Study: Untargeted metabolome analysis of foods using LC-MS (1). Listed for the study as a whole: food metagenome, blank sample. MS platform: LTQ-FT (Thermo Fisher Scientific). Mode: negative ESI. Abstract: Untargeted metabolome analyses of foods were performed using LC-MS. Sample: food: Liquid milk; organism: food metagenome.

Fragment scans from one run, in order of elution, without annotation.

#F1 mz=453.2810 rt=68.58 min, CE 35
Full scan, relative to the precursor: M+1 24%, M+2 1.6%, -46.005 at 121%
<peaks>
- 200.910 | 4,
- 407.368 | 100
</peaks>

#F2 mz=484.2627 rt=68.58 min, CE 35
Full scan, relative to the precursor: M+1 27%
<peaks>
- 424.313 | 100,
- 448.186 | 9
</peaks>

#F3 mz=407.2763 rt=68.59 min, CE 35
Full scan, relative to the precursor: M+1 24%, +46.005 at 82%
<peaks>
- 289.306 | 18,
- 290.295 | 18,
- 327.305 | 15,
- 343.299 | 100,
- 344.343 | 68,
- 345.361 | 95,
- 346.415 | 71,
- 353.220 | 17,
- 354.429 | 23,
- 372.219 | 15
</peaks>

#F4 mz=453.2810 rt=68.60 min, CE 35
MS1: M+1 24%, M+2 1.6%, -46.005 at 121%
<peaks>
- 200.835 | 28,
- 201.997 | 2,
- 357.182 | 4,
- 382.190 | 2,
- 407.436 | 26,
- 408.457 | 100,
- 418.060 | 7,
- 419.204 | 7,
- 436.192 | 3,
- 439.296 | 3
</peaks>

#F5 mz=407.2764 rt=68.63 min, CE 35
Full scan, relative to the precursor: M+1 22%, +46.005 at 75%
<peaks>
- 289.265 | 22,
- 327.342 | 18,
- 343.295 | 100,
- 344.351 | 73,
- 345.377 | 91,
- 346.408 | 65,
- 353.341 | 21,
- 354.383 | 16,
- 371.257 | 12,
- 372.280 | 12
</peaks>

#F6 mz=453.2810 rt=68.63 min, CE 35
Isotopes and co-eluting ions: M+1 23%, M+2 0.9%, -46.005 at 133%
<peaks>
- 200.878 | 21,
- 203.078 | 2,
- 352.252 | 2,
- 408.379 | 100,
- 409.152 | 9,
- 417.704 | 4,
- 435.514 | 3,
- 439.284 | 5
</peaks>

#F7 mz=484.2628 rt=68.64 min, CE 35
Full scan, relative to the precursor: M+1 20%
<peaks>
- 424.437 | 36,
- 425.299 | 100,
- 426.308 | 3,
- 449.301 | 16,
- 450.345 | 3,
- 467.373 | 5
</peaks>

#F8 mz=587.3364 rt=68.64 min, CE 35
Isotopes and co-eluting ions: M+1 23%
<peaks>
- 301.023 | 3,
- 311.239 | 2,
- 407.458 | 100,
- 540.798 | 9,
- 550.938 | 4,
- 566.128 | 5,
- 568.895 | 4,
- 569.828 | 3
</peaks>

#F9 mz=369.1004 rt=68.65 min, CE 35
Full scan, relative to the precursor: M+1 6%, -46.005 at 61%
<peaks>
- 233.062 | 2,
- 239.074 | 3,
- 311.067 | 3,
- 323.188 | 100,
- 325.222 | 7,
- 341.197 | 2,
- 350.358 | 5,
- 351.264 | 23,
- 353.413 | 2
</peaks>

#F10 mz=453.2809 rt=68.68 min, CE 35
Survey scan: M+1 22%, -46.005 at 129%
<peaks>
- 200.889 | 18,
- 201.813 | 4,
- 285.076 | 2,
- 309.268 | 4,
- 407.393 | 17,
- 408.486 | 100,
- 419.282 | 4,
- 436.254 | 3,
- 439.183 | 6,
- 440.678 | 2
</peaks>

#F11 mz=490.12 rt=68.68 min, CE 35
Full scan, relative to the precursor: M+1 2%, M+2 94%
<peaks>
- 452.303 | 4,
- 454.183 | 100,
- 472.115 | 3
</peaks>

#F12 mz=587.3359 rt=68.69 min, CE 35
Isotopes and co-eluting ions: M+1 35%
<peaks>
- 407.483 | 100,
- 490.982 | 3,
- 519.460 | 4,
- 529.280 | 5,
- 540.903 | 4,
- 543.120 | 4,
- 551.299 | 11,
- 552.381 | 8,
- 564.732 | 5,
- 569.577 | 6
</peaks>

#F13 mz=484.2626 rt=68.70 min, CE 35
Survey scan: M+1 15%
<peaks>
- 413.446 | 2,
- 424.348 | 58,
- 425.324 | 100,
- 427.315 | 3,
- 429.107 | 2,
- 439.332 | 2,
- 447.002 | 3,
- 448.162 | 7,
- 449.253 | 10,
- 450.268 | 9
</peaks>

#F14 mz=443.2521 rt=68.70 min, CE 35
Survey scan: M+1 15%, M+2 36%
<peaks>
- 295.142 | 5,
- 337.389 | 4,
- 353.300 | 6,
- 397.097 | 7,
- 398.214 | 4,
- 401.217 | 7,
- 406.201 | 8,
- 407.391 | 100,
- 408.291 | 8,
- 425.220 | 12
</peaks>

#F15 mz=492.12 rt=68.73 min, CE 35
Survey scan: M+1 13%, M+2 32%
<peaks>
- 407.439 | 8,
- 445.280 | 16,
- 446.287 | 5,
- 454.205 | 41,
- 455.248 | 30,
- 456.218 | 100
</peaks>

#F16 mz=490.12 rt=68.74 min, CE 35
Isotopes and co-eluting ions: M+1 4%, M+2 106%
<peaks>
- 452.249 | 3,
- 454.292 | 100
</peaks>

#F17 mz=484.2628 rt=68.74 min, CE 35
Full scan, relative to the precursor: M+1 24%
<peaks>
- 424.338 | 19,
- 425.362 | 100,
- 439.053 | 8,
- 447.312 | 3,
- 448.240 | 2,
- 449.221 | 11,
- 450.287 | 7,
- 467.407 | 3
</peaks>

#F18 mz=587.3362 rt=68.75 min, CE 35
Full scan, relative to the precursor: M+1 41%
<peaks>
- 407.326 | 100,
- 408.441 | 3,
- 497.366 | 5,
- 522.888 | 15,
- 525.481 | 8,
- 541.152 | 13,
- 550.194 | 4,
- 551.268 | 3,
- 569.059 | 13,
- 569.696 | 3
</peaks>

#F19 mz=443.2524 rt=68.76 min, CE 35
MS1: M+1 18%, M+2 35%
<peaks>
- 258.985 | 3,
- 353.392 | 7,
- 373.402 | 4,
- 397.180 | 4,
- 400.715 | 7,
- 401.342 | 4,
- 406.070 | 4,
- 407.452 | 100,
- 408.169 | 12,
- 425.171 | 9
</peaks>

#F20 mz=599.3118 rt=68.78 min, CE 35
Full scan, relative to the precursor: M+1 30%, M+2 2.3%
<peaks>
- 222.921 | 4,
- 241.099 | 74,
- 315.043 | 72,
- 333.071 | 3,
- 419.354 | 100,
- 437.349 | 3,
- 525.053 | 3,
- 553.338 | 4,
- 555.366 | 3,
- 582.123 | 3
</peaks>

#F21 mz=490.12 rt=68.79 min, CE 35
<peaks>
- 454.183 | 100,
- 455.195 | 2,
- 472.040 | 2
</peaks>

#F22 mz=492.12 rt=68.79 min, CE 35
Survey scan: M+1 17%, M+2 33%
<peaks>
- 283.222 | 2,
- 407.352 | 13,
- 445.276 | 11,
- 446.473 | 5,
- 454.252 | 57,
- 455.373 | 24,
- 456.220 | 100,
- 457.166 | 7,
- 474.265 | 2
</peaks>

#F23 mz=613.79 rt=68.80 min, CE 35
<peaks>
- 200.928 | 83,
- 449.354 | 71,
- 502.279 | 73,
- 541.448 | 70,
- 543.277 | 65,
- 547.021 | 58,
- 554.439 | 91,
- 567.796 | 58,
- 577.643 | 100,
- 595.195 | 63
</peaks>

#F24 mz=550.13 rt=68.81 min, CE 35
<peaks>
- 201.880 | 15,
- 219.838 | 57,
- 424.035 | 9,
- 435.438 | 8,
- 454.351 | 100,
- 504.321 | 12,
- 506.369 | 8,
- 512.266 | 32,
- 514.072 | 63,
- 532.352 | 18
</peaks>

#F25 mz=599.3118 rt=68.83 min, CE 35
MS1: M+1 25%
<peaks>
- 241.130 | 27,
- 283.260 | 100,
- 315.082 | 30,
- 419.425 | 38,
- 437.383 | 2,
- 554.671 | 4
</peaks>

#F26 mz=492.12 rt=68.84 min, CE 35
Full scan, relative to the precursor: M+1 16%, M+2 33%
<peaks>
- 407.483 | 9,
- 445.413 | 8,
- 446.420 | 3,
- 454.257 | 48,
- 455.409 | 39,
- 456.311 | 100,
- 473.329 | 4
</peaks>

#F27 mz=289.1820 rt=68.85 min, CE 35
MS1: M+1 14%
<peaks>
- 271.201 | 100,
- 273.276 | 3
</peaks>

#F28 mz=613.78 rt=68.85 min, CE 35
<peaks>
- 300.901 | 50,
- 378.160 | 28,
- 515.262 | 28,
- 519.036 | 56,
- 537.285 | 27,
- 550.891 | 68,
- 567.308 | 100,
- 570.612 | 26,
- 577.306 | 74,
- 596.086 | 53
</peaks>

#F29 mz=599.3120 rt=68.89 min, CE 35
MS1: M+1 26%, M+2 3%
<peaks>
- 223.063 | 11,
- 241.082 | 63,
- 315.053 | 93,
- 333.067 | 10,
- 395.139 | 2,
- 419.316 | 100,
- 553.084 | 6,
- 563.069 | 3,
- 581.359 | 3
</peaks>

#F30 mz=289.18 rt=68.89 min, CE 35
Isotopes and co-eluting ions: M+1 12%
<peaks>
- 271.227 | 100
</peaks>

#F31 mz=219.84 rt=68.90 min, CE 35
<peaks>
- 105.924 | 21,
- 124.093 | 28,
- 146.914 | 22,
- 159.137 | 31,
- 174.882 | 81,
- 185.063 | 17,
- 191.170 | 30,
- 205.197 | 100
</peaks>

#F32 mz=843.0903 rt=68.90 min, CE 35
<peaks>
- 655.321 | 41,
- 768.691 | 45,
- 782.396 | 51,
- 788.810 | 43,
- 796.290 | 29,
- 799.777 | 25,
- 804.507 | 37,
- 807.272 | 36,
- 823.120 | 28,
- 825.443 | 100
</peaks>

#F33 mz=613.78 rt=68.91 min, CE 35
<peaks>
- 340.914 | 43,
- 368.231 | 27,
- 437.436 | 43,
- 521.230 | 23,
- 529.416 | 43,
- 533.307 | 21,
- 565.687 | 32,
- 567.917 | 100,
- 578.340 | 28,
- 595.456 | 93
</peaks>

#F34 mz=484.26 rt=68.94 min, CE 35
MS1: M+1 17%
<peaks>
- 424.269 | 100,
- 446.235 | 3,
- 448.150 | 26
</peaks>

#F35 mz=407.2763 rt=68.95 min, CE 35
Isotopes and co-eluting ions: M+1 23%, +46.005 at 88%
<peaks>
- 251.314 | 9,
- 311.003 | 23,
- 325.400 | 18,
- 343.292 | 100,
- 344.232 | 7,
- 345.417 | 100,
- 360.913 | 8,
- 371.234 | 16,
- 387.420 | 11,
- 389.273 | 45
</peaks>

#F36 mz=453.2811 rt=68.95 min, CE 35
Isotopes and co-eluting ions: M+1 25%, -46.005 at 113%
<peaks>
- 311.077 | 2,
- 356.078 | 2,
- 385.238 | 2,
- 407.477 | 100,
- 409.224 | 3,
- 430.525 | 3,
- 435.170 | 8,
- 436.315 | 2,
- 439.228 | 5
</peaks>

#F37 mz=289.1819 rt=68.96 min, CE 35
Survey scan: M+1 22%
<peaks>
- 271.203 | 100,
- 273.285 | 3
</peaks>

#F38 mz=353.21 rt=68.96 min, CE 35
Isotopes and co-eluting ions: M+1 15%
<peaks>
- 215.016 | 5,
- 259.211 | 10,
- 307.098 | 3,
- 309.317 | 6,
- 315.771 | 3,
- 317.179 | 6,
- 318.226 | 4,
- 325.343 | 4,
- 335.249 | 100,
- 337.200 | 21
</peaks>

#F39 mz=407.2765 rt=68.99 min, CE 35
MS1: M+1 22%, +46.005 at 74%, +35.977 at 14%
<peaks>
- 289.187 | 27,
- 311.030 | 32,
- 311.896 | 15,
- 325.282 | 15,
- 343.301 | 100,
- 345.382 | 84,
- 353.380 | 16,
- 371.143 | 16,
- 372.171 | 11,
- 389.298 | 92
</peaks>

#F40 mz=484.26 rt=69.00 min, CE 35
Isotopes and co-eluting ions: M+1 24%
<peaks>
- 424.336 | 100,
- 440.028 | 3,
- 448.148 | 35,
- 449.175 | 4
</peaks>

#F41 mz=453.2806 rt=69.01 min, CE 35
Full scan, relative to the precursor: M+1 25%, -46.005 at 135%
<peaks>
- 200.958 | 37,
- 363.120 | 3,
- 407.358 | 100,
- 415.413 | 12,
- 417.282 | 9,
- 418.125 | 17,
- 435.144 | 13,
- 436.749 | 8,
- 438.510 | 4,
- 439.196 | 6
</peaks>

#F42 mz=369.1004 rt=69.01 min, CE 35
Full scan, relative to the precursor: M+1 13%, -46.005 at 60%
<peaks>
- 285.345 | 3,
- 323.223 | 100,
- 325.405 | 5,
- 327.220 | 3,
- 350.285 | 8,
- 351.316 | 21,
- 353.251 | 3
</peaks>

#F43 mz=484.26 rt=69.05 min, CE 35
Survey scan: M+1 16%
<peaks>
- 244.882 | 3,
- 357.114 | 2,
- 424.301 | 100,
- 446.315 | 10,
- 448.354 | 27,
- 449.319 | 6,
- 467.003 | 3
</peaks>

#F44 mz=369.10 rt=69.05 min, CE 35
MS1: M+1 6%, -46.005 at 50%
<peaks>
- 269.222 | 4,
- 305.176 | 3,
- 309.293 | 3,
- 323.170 | 100,
- 325.099 | 3,
- 333.227 | 3,
- 350.322 | 11,
- 351.330 | 27
</peaks>

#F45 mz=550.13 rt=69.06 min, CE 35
<peaks>
- 186.081 | 11,
- 219.860 | 61,
- 454.221 | 100,
- 460.143 | 15,
- 476.385 | 9,
- 503.477 | 8,
- 512.113 | 8,
- 514.081 | 65,
- 531.856 | 21,
- 532.749 | 8
</peaks>

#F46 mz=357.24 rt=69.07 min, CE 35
<peaks>
- 271.227 | 5,
- 273.132 | 4,
- 310.970 | 5,
- 313.210 | 3,
- 321.020 | 4,
- 322.099 | 4,
- 323.358 | 12,
- 339.272 | 100,
- 340.290 | 2,
- 341.354 | 17
</peaks>

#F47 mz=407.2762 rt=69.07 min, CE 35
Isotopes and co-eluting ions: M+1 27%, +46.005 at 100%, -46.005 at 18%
<peaks>
- 289.308 | 17,
- 310.998 | 35,
- 343.246 | 45,
- 345.382 | 50,
- 353.376 | 11,
- 361.163 | 22,
- 369.185 | 8,
- 371.043 | 8,
- 371.819 | 8,
- 389.362 | 100
</peaks>

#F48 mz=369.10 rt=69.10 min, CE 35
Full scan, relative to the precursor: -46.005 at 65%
<peaks>
- 311.317 | 4,
- 323.206 | 100,
- 325.283 | 3,
- 333.133 | 3,
- 351.281 | 25
</peaks>

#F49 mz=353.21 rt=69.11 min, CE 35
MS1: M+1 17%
<peaks>
- 243.220 | 3,
- 259.145 | 11,
- 279.266 | 3,
- 306.965 | 10,
- 309.208 | 5,
- 316.309 | 8,
- 317.095 | 6,
- 335.307 | 100,
- 336.071 | 3,
- 337.309 | 22
</peaks>

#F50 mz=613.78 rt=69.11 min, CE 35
<peaks>
- 291.157 | 39,
- 462.886 | 71,
- 495.923 | 50,
- 509.515 | 44,
- 517.239 | 71,
- 539.057 | 42,
- 569.900 | 35,
- 576.313 | 37,
- 577.596 | 48,
- 596.242 | 100
</peaks>

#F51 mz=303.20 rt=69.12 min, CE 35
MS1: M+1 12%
<peaks>
- 285.212 | 100,
- 287.193 | 3
</peaks>

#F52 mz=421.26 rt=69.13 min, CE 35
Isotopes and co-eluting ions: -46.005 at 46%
<peaks>
- 325.382 | 51,
- 339.367 | 45,
- 357.310 | 90,
- 375.259 | 57,
- 377.267 | 36,
- 383.237 | 40,
- 384.350 | 68,
- 385.250 | 52,
- 386.240 | 33,
- 403.111 | 100
</peaks>

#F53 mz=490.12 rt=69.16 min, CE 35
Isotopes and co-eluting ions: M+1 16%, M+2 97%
<peaks>
- 452.334 | 3,
- 454.307 | 100,
- 455.218 | 2,
- 471.880 | 2
</peaks>

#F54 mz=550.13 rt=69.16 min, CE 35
<peaks>
- 219.913 | 56,
- 308.214 | 6,
- 454.150 | 62,
- 463.980 | 9,
- 477.446 | 8,
- 478.179 | 13,
- 487.735 | 7,
- 496.232 | 5,
- 514.204 | 100,
- 532.084 | 9
</peaks>

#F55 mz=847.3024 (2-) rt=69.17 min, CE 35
<peaks>
- 599.279 | 22,
- 668.376 | 63,
- 704.997 | 81,
- 715.827 | 38,
- 745.942 | 44,
- 785.868 | 68,
- 817.229 | 100,
- 826.468 | 42,
- 934.384 | 25,
- 1275.283 | 33
</peaks>

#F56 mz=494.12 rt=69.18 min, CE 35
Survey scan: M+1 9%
<peaks>
- 202.971 | 7,
- 396.430 | 4,
- 397.829 | 4,
- 448.832 | 6,
- 449.888 | 4,
- 455.141 | 16,
- 456.279 | 100,
- 457.331 | 77,
- 458.273 | 61,
- 476.433 | 9
</peaks>

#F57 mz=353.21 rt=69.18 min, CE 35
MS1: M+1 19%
<peaks>
- 153.126 | 2,
- 267.305 | 6,
- 269.210 | 5,
- 278.894 | 2,
- 307.195 | 3,
- 311.248 | 3,
- 317.343 | 10,
- 325.179 | 2,
- 335.329 | 100,
- 337.283 | 13
</peaks>

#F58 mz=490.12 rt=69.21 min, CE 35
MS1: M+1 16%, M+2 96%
<peaks>
- 418.081 | 2,
- 452.300 | 3,
- 454.230 | 100,
- 455.492 | 2,
- 471.947 | 4
</peaks>

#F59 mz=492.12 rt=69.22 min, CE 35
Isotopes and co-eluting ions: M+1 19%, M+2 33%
<peaks>
- 428.359 | 2,
- 445.348 | 8,
- 446.314 | 3,
- 454.208 | 41,
- 455.231 | 26,
- 456.319 | 100
</peaks>

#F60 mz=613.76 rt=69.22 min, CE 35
<peaks>
- 359.856 | 43,
- 509.995 | 18,
- 555.015 | 32,
- 567.189 | 21,
- 568.472 | 16,
- 569.905 | 21,
- 577.047 | 100,
- 592.449 | 60,
- 595.116 | 44,
- 606.415 | 20
</peaks>

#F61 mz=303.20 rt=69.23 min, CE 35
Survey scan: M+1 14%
<peaks>
- 256.942 | 2,
- 259.053 | 2,
- 267.855 | 3,
- 285.275 | 100,
- 287.234 | 3
</peaks>

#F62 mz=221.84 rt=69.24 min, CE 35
<peaks>
- 112.946 | 5,
- 130.989 | 6,
- 135.103 | 8,
- 142.937 | 4,
- 161.112 | 5,
- 177.174 | 6,
- 185.870 | 11,
- 193.182 | 7,
- 203.834 | 100,
- 205.158 | 8
</peaks>

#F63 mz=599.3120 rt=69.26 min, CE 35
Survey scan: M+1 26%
<peaks>
- 223.110 | 10,
- 241.078 | 100,
- 315.157 | 85,
- 419.369 | 87,
- 532.235 | 6,
- 552.129 | 4,
- 553.177 | 5,
- 555.076 | 7,
- 559.793 | 8,
- 580.907 | 4
</peaks>

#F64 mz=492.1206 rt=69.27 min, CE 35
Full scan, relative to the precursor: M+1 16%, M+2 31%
<peaks>
- 445.359 | 11,
- 446.477 | 2,
- 454.217 | 42,
- 455.168 | 31,
- 456.230 | 100,
- 457.064 | 4
</peaks>

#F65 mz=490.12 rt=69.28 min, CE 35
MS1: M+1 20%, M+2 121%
<peaks>
- 454.227 | 100,
- 472.281 | 2
</peaks>

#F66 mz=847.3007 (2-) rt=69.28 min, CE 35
<peaks>
- 599.497 | 48,
- 637.734 | 48,
- 668.755 | 41,
- 705.561 | 27,
- 745.975 | 39,
- 785.940 | 62,
- 786.561 | 42,
- 817.120 | 100,
- 935.304 | 53,
- 1095.232 | 42
</peaks>

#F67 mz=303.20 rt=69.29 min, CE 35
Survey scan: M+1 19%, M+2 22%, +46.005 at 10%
<peaks>
- 285.229 | 100
</peaks>

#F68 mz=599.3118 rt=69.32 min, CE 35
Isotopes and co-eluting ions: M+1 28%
<peaks>
- 205.059 | 3,
- 222.964 | 7,
- 241.060 | 69,
- 315.152 | 100,
- 333.296 | 3,
- 419.387 | 72,
- 454.212 | 3,
- 508.916 | 5,
- 553.048 | 4,
- 581.218 | 8
</peaks>

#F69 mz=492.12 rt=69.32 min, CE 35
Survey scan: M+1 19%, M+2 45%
<peaks>
- 445.407 | 10,
- 454.230 | 61,
- 455.438 | 36,
- 456.274 | 100,
- 457.453 | 5,
- 473.821 | 3
</peaks>

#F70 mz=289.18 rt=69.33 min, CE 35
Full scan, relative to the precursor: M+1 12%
<peaks>
- 271.193 | 100,
- 273.204 | 4
</peaks>

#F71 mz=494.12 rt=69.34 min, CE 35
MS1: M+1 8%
<peaks>
- 263.296 | 4,
- 448.297 | 10,
- 450.209 | 4,
- 455.468 | 27,
- 456.293 | 100,
- 457.305 | 53,
- 458.274 | 58,
- 465.315 | 5,
- 475.345 | 10,
- 476.328 | 11
</peaks>

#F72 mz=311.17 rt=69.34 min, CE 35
<peaks>
- 183.035 | 100,
- 184.081 | 25,
- 197.088 | 12,
- 199.017 | 16,
- 249.233 | 8,
- 251.296 | 11,
- 265.224 | 5,
- 267.295 | 16,
- 275.196 | 5,
- 293.264 | 92
</peaks>

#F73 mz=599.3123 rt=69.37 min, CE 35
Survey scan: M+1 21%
<peaks>
- 223.072 | 9,
- 241.031 | 68,
- 315.188 | 78,
- 418.813 | 28,
- 419.448 | 100,
- 437.413 | 6,
- 553.042 | 13,
- 563.166 | 7,
- 563.838 | 6,
- 581.356 | 7
</peaks>

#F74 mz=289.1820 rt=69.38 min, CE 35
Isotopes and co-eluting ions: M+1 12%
<peaks>
- 271.212 | 100,
- 273.191 | 3
</peaks>

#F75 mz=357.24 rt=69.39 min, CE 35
<peaks>
- 243.113 | 7,
- 271.331 | 5,
- 285.349 | 6,
- 311.220 | 5,
- 313.064 | 9,
- 315.391 | 4,
- 321.332 | 5,
- 323.308 | 8,
- 339.359 | 100,
- 341.353 | 10
</peaks>

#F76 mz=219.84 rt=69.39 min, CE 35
<peaks>
- 173.022 | 4,
- 175.040 | 7,
- 176.993 | 5,
- 182.829 | 4,
- 191.021 | 2,
- 201.093 | 39,
- 201.831 | 100,
- 202.896 | 5,
- 203.837 | 3,
- 204.803 | 3
</peaks>

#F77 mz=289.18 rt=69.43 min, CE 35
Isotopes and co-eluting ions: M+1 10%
<peaks>
- 271.252 | 100
</peaks>

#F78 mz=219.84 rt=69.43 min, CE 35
<peaks>
- 149.176 | 3,
- 161.805 | 2,
- 174.224 | 5,
- 175.060 | 3,
- 183.879 | 10,
- 185.006 | 3,
- 201.190 | 42,
- 201.874 | 100,
- 202.805 | 5,
- 205.138 | 13
</peaks>

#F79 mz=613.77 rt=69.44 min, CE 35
<peaks>
- 222.266 | 88,
- 292.020 | 96,
- 427.318 | 51,
- 520.867 | 73,
- 523.767 | 75,
- 558.746 | 94,
- 567.160 | 53,
- 568.061 | 77,
- 569.924 | 90,
- 599.120 | 100
</peaks>

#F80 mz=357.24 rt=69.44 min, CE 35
<peaks>
- 243.149 | 4,
- 285.197 | 5,
- 311.144 | 3,
- 313.193 | 4,
- 321.371 | 4,
- 322.180 | 5,
- 323.252 | 9,
- 338.688 | 4,
- 339.362 | 100,
- 341.420 | 18
</peaks>

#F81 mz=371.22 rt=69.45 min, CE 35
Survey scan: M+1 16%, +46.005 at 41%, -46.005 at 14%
<peaks>
- 231.075 | 3,
- 291.330 | 4,
- 309.173 | 3,
- 325.145 | 12,
- 327.285 | 3,
- 329.329 | 4,
- 335.276 | 10,
- 336.243 | 3,
- 353.311 | 100,
- 355.226 | 5
</peaks>

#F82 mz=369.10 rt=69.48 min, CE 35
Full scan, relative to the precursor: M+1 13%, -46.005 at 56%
<peaks>
- 309.180 | 4,
- 323.207 | 100,
- 325.219 | 4,
- 333.060 | 6,
- 350.352 | 7,
- 351.358 | 17
</peaks>

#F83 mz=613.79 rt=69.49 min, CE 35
<peaks>
- 241.188 | 27,
- 439.468 | 17,
- 467.068 | 19,
- 538.160 | 17,
- 539.647 | 21,
- 569.573 | 20,
- 570.217 | 19,
- 576.352 | 14,
- 577.928 | 19,
- 595.515 | 100
</peaks>

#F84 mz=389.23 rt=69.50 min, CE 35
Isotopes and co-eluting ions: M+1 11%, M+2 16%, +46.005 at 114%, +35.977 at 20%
<peaks>
- 159.049 | 7,
- 172.941 | 5,
- 233.179 | 7,
- 327.281 | 11,
- 343.313 | 12,
- 345.418 | 15,
- 353.403 | 11,
- 371.308 | 100,
- 372.142 | 5,
- 373.118 | 7
</peaks>

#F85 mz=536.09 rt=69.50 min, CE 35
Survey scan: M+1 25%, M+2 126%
<peaks>
- 388.478 | 5,
- 446.052 | 16,
- 461.935 | 6,
- 482.226 | 12,
- 490.053 | 6,
- 498.081 | 51,
- 499.538 | 15,
- 500.271 | 100,
- 517.358 | 5,
- 518.303 | 4
</peaks>

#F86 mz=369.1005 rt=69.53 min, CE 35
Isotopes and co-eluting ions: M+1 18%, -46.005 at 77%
<peaks>
- 311.061 | 3,
- 323.182 | 100,
- 350.253 | 5,
- 351.332 | 22
</peaks>

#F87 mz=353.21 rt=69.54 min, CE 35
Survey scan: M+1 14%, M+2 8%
<peaks>
- 257.283 | 8,
- 259.169 | 14,
- 307.220 | 4,
- 309.130 | 5,
- 311.258 | 5,
- 316.062 | 9,
- 317.129 | 5,
- 317.750 | 5,
- 335.273 | 100,
- 337.327 | 18
</peaks>

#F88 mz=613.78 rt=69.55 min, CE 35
<peaks>
- 405.356 | 52,
- 465.375 | 30,
- 565.132 | 53,
- 569.420 | 27,
- 573.258 | 27,
- 575.284 | 33,
- 578.251 | 37,
- 594.495 | 30,
- 595.284 | 100,
- 596.855 | 50
</peaks>

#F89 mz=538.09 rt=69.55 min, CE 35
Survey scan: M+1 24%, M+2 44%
<peaks>
- 477.394 | 11,
- 482.710 | 13,
- 491.521 | 7,
- 493.468 | 23,
- 494.350 | 11,
- 500.147 | 38,
- 501.707 | 28,
- 502.322 | 100,
- 507.662 | 10,
- 520.173 | 16
</peaks>

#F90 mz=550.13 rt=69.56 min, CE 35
<peaks>
- 177.840 | 6,
- 201.762 | 13,
- 219.895 | 65,
- 454.221 | 100,
- 493.586 | 6,
- 496.073 | 10,
- 505.928 | 7,
- 511.981 | 8,
- 514.102 | 72,
- 532.079 | 16
</peaks>

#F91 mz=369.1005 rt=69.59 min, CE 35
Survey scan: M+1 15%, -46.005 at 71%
<peaks>
- 201.079 | 2,
- 241.064 | 3,
- 259.297 | 3,
- 297.271 | 2,
- 323.212 | 100,
- 325.043 | 4,
- 326.936 | 3,
- 333.094 | 4,
- 350.221 | 6,
- 351.190 | 19
</peaks>

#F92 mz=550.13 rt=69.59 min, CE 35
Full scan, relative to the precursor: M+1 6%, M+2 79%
<peaks>
- 201.879 | 7,
- 219.945 | 84,
- 280.032 | 9,
- 406.134 | 6,
- 454.212 | 50,
- 460.007 | 7,
- 514.079 | 100,
- 514.909 | 7,
- 532.131 | 30,
- 533.155 | 8
</peaks>

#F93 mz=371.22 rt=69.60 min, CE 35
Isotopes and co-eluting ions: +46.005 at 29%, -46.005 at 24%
<peaks>
- 253.052 | 4,
- 299.323 | 6,
- 313.199 | 3,
- 325.138 | 12,
- 327.375 | 4,
- 327.994 | 3,
- 335.288 | 9,
- 337.255 | 4,
- 353.252 | 100,
- 355.304 | 7
</peaks>

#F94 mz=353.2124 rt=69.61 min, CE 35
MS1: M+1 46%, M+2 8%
<peaks>
- 269.279 | 5,
- 295.205 | 3,
- 307.225 | 5,
- 309.190 | 6,
- 316.128 | 3,
- 316.964 | 5,
- 317.687 | 4,
- 319.223 | 3,
- 335.347 | 100,
- 337.344 | 29
</peaks>

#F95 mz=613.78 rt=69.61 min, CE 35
<peaks>
- 315.135 | 39,
- 325.338 | 37,
- 477.173 | 39,
- 517.272 | 48,
- 561.516 | 100,
- 567.108 | 39,
- 570.600 | 44,
- 574.943 | 40,
- 576.113 | 56,
- 595.100 | 40
</peaks>

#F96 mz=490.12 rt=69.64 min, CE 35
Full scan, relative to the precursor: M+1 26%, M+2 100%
<peaks>
- 451.973 | 2,
- 454.203 | 100
</peaks>

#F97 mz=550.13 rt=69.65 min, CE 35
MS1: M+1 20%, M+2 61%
<peaks>
- 201.892 | 16,
- 219.816 | 99,
- 454.224 | 88,
- 460.204 | 14,
- 478.198 | 19,
- 504.347 | 20,
- 511.891 | 14,
- 514.192 | 100,
- 515.076 | 14,
- 531.712 | 16
</peaks>

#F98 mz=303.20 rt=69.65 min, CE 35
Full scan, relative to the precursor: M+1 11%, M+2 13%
<peaks>
- 259.028 | 2,
- 285.218 | 100
</peaks>

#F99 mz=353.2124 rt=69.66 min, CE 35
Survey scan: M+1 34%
<peaks>
- 210.899 | 3,
- 259.272 | 10,
- 307.067 | 2,
- 309.186 | 4,
- 315.959 | 8,
- 316.965 | 6,
- 317.721 | 4,
- 335.267 | 100,
- 336.144 | 5,
- 337.362 | 22
</peaks>

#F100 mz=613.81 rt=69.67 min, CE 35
<peaks>
- 459.088 | 48,
- 487.996 | 43,
- 512.123 | 42,
- 531.614 | 40,
- 539.506 | 46,
- 545.312 | 31,
- 568.021 | 100,
- 569.054 | 55,
- 577.895 | 32,
- 596.235 | 54
</peaks>
